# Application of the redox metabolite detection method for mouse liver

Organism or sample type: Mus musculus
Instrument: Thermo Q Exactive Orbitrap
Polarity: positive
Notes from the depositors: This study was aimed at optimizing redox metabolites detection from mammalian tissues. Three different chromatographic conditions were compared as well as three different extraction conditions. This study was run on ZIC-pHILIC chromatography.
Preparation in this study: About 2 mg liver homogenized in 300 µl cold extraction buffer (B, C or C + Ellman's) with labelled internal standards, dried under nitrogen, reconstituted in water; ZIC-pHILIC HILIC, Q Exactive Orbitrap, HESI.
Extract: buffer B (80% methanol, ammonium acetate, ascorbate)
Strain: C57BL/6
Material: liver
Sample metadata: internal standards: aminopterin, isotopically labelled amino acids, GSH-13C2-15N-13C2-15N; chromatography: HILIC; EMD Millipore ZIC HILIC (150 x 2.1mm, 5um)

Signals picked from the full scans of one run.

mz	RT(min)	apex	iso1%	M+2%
404.236	6.50	3.5e4	-	-
186.076	6.50	3.0e4	-	-
334.338	6.50	2.9e4	-	-
600.468	6.50	2.3e4	-	-
204.087	6.53	9.6e4	-	-
111.055	6.53	7.9e4	-	-
218.113	6.53	5.3e4	-	-
159.076	6.53	5.0e4	-	-
266.074	6.53	4.2e4	-	-
191.103	6.53	4.2e4	-	-
138.051	6.53	3.4e4	-	-
477.398	6.53	3.3e4	-	-
332.005	6.53	2.9e4	-	-
284.331	6.53	2.8e4	-	-
838.163	6.55	1.2e5	34	-
275.160	6.55	3.8e4	-	-
685.202	6.55	2.8e4	-	-
234.134	6.55	2.8e4	-	-
112.051	6.58	6.2e4	-	-
153.091	6.58	3.8e4	-	-
128.082	6.58	3.3e4	-	-
270.315	6.58	3.1e4	-	-
159.157	6.58	3.0e4	-	-
287.221	6.58	2.9e4	-	-
663.453	6.58	2.4e4	-	-
244.093	6.61	5.1e4	-	-
245.161	6.61	4.2e4	-	-
185.092	6.61	3.9e4	-	-
244.933	6.61	3.8e4	-	-
236.059	6.61	3.1e4	-	-
333.300	6.61	3.1e4	-	-
279.180	6.61	2.7e4	-	-
127.112	6.61	2.5e4	-	-
144.175	6.61	2.3e4	-	-
164.136	6.61	2.3e4	-	-
168.113	6.61	2.2e4	-	-
601.523	6.61	2.2e4	-	-
187.108	6.63	7.0e4	-	-
224.113	6.63	3.3e4	-	-
214.191	6.63	3.1e4	-	-
752.514	6.63	2.5e4	-	-
144.927	6.66	1.2e5	-	-
205.118	6.66	9.6e4	-	-
168.946	6.66	4.2e4	-	-
221.139	6.66	3.1e4	-	-
152.118	6.66	2.5e4	-	-
220.178	6.66	2.4e4	-	-
222.097	6.68	4.6e4	-	-
125.096	6.68	2.9e4	-	-
340.268	6.68	2.7e4	-	-
788.611	6.68	2.5e4	-	-
229.155	6.71	1.0e5	-	-
143.107	6.71	3.4e4	-	-
87.044	6.71	2.5e4	-	-
173.067	6.71	2.4e4	-	-
360.202	6.71	2.3e4	-	-
181.108	6.71	2.2e4	-	-
181.122	6.71	2.1e4	-	-
261.144	6.73	1.3e5	-	-
493.408	6.73	4.0e4	-	-
212.979	6.73	3.6e4	-	-
162.929	6.73	3.3e4	-	-
244.118	6.73	3.2e4	-	-
305.303	6.73	2.8e4	-	-
238.180	6.73	2.6e4	-	-
557.247	6.73	2.5e4	-	-
305.171	6.73	2.3e4	-	-
266.915	6.73	2.2e4	-	-
197.005	6.76	1.7e5	-	-
153.041	6.76	5.8e4	-	-
177.113	6.76	3.8e4	-	-
537.355	6.76	3.7e4	-	-
203.103	6.76	3.5e4	-	-
220.118	6.76	3.1e4	-	-
154.086	6.76	2.9e4	-	-
236.150	6.76	2.9e4	-	-
190.997	6.76	2.8e4	-	-
580.323	6.76	2.7e4	-	-
226.098	6.76	2.4e4	-	-
175.023	6.78	2.0e5	-	-
282.119	6.78	1.0e5	-	-
218.987	6.78	8.9e4	-	-
322.910	6.78	4.8e4	-	-
367.143	6.78	4.6e4	-	-
168.138	6.78	2.6e4	-	-
193.159	6.78	2.4e4	-	-
115.075	6.78	2.3e4	-	-
136.950	6.81	2.9e4	-	-
222.950	6.81	2.7e4	-	-
188.128	6.83	8.6e4	-	-
110.071	6.83	2.2e4	-	-
173.119	6.86	2.7e4	-	-
99.055	6.86	2.1e4	-	-
74.098	6.88	4.1e4	-	-
159.138	6.88	3.2e4	-	-
169.086	6.88	2.6e4	-	-
127.050	6.91	1.8e5	-	-
160.097	6.91	7.9e4	-	-
158.045	6.91	6.2e4	-	-
244.079	6.91	5.6e4	-	-
